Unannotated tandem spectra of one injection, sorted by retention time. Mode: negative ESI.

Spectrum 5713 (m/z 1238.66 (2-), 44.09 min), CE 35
1. 1207.62|5
2. 1208.30|5
3. 1216.98|100
4. 1967.85|5

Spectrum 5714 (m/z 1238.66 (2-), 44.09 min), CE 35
1. 1106.66|5
2. 1107.72|3
3. 1201.56|3
4. 1207.73|13
5. 1216.66|100
6. 1219.71|6
7. 1220.65|2

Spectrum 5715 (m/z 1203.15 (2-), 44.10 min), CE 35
1. 1172.38|9
2. 1181.32|100

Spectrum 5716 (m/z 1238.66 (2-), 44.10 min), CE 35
1. 1208.39|10
2. 1217.35|100

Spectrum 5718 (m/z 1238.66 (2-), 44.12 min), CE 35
1. 1207.67|10
2. 1216.66|100

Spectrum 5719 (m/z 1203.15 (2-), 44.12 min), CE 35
1. 1172.36|7
2. 1181.33|100

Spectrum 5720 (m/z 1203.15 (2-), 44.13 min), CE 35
1. 1172.48|6
2. 1181.52|100

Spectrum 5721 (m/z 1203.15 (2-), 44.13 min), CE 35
1. 1116.59|2
2. 1172.11|9
3. 1181.11|100

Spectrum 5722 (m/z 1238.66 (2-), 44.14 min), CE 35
1. 1208.39|11
2. 1217.32|100

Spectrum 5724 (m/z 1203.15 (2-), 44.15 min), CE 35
1. 1172.36|9
2. 1181.32|100

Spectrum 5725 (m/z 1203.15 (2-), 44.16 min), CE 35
1. 1172.16|10
2. 1181.10|100

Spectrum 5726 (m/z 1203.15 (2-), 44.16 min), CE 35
1. 1172.48|6
2. 1181.50|100

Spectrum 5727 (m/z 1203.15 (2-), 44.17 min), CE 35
1. 1172.90|8
2. 1181.34|6
3. 1181.94|100

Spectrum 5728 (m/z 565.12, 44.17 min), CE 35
1. 172.94|9
2. 193.08|5
3. 196.98|8
4. 261.21|4
5. 265.10|4
6. 269.19|11
7. 270.14|5
8. 323.09|4
9. 327.20|14
10. 341.04|4
11. 353.35|4
12. 361.24|10
13. 367.16|100
14. 371.13|96
15. 385.16|2
16. 389.17|13
17. 397.18|3
18. 521.17|2
19. 533.96|5
20. 546.80|9
21. 549.64|4

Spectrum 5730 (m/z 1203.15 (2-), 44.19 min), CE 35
1. 1172.13|9
2. 1181.19|100

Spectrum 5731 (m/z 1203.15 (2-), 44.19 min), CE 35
1. 1117.09|2
2. 1172.49|6
3. 1181.52|100

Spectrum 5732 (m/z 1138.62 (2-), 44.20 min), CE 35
1. 917.73|2
2. 1002.66|2
3. 1006.44|2
4. 1052.34|6
5. 1086.27|2
6. 1097.84|3
7. 1107.62|7
8. 1113.96|4
9. 1116.58|100
10. 1120.40|9
11. 1123.59|3
12. 1272.56|2
13. 1334.55|2
14. 1430.44|3

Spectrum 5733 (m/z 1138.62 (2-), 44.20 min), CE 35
1. 1108.03|4
2. 1116.96|100
3. 1117.69|3

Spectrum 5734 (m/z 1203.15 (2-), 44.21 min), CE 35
1. 1172.93|8
2. 1181.84|100

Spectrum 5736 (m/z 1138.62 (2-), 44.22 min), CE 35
1. 1088.38|2
2. 1093.87|3
3. 1094.65|3
4. 1107.46|8
5. 1116.65|100
6. 1120.54|9

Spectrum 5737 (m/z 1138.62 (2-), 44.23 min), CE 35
1. 1107.91|3
2. 1116.98|100
3. 1117.71|5

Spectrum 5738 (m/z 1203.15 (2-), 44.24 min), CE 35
1. 1172.61|5
2. 1173.27|5
3. 1181.42|17
4. 1182.02|100

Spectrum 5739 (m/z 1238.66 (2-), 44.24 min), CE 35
1. 1208.84|10
2. 1217.79|100

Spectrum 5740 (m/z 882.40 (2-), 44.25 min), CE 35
1. 383.32|3
2. 494.41|4
3. 512.38|28
4. 513.48|2
5. 785.46|4
6. 815.86|3
7. 816.49|2
8. 829.65|7
9. 838.45|22
10. 846.36|3
11. 851.67|29
12. 860.52|100
13. 864.39|6
14. 864.99|2
15. 935.33|5
16. 1066.35|13
17. 1067.50|3
18. 1110.36|5
19. 1208.35|8
20. 1209.54|2
21. 1252.41|10
22. 1253.52|3

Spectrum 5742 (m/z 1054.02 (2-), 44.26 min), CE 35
1. 701.34|3
2. 942.42|2
3. 1005.38|2
4. 1014.30|5
5. 1021.31|5
6. 1022.97|3
7. 1023.61|3
8. 1026.94|5
9. 1027.71|15
10. 1036.29|100
11. 1037.21|4
12. 1111.40|2

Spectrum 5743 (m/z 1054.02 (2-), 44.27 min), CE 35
1. 701.22|3
2. 942.51|3
3. 1005.23|2
4. 1013.94|7
5. 1018.40|3
6. 1021.13|5
7. 1023.04|5
8. 1027.29|16
9. 1030.06|3
10. 1036.15|100
11. 1111.52|2

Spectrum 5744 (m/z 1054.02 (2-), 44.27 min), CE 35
1. 701.26|3
2. 942.43|2
3. 997.07|2
4. 1005.80|3
5. 1014.36|6
6. 1018.79|2
7. 1021.37|4
8. 1023.62|6
9. 1027.47|9
10. 1028.20|11
11. 1030.45|4
12. 1032.41|4
13. 1036.44|100
14. 1037.09|41
15. 1111.47|2

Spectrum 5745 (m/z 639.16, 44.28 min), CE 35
1. 223.27|2
2. 268.98|34
3. 275.46|2
4. 325.31|2
5. 425.34|4
6. 436.34|4
7. 446.36|3
8. 459.29|2
9. 468.12|3
10. 470.44|5
11. 514.03|2
12. 538.34|4
13. 547.26|4
14. 553.54|3
15. 558.21|3
16. 592.90|100
17. 594.80|5
18. 595.47|3
19. 608.37|8
20. 616.43|10
21. 620.24|9
22. 621.27|13
23. 622.11|2
24. 624.10|3
25. 629.48|6

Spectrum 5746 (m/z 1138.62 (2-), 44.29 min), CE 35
1. 1108.01|3
2. 1117.02|100

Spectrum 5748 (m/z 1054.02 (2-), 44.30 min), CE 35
1. 701.44|4
2. 942.41|2
3. 1005.28|3
4. 1014.32|6
5. 1021.31|5
6. 1023.03|4
7. 1023.63|2
8. 1027.34|12
9. 1028.09|4
10. 1030.26|3
11. 1036.31|100

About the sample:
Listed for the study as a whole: food metagenome, blank sample
Instrument: LTQ-FT (Thermo Fisher Scientific)
Sample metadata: organism: food metagenome; food: Pork hum
Title: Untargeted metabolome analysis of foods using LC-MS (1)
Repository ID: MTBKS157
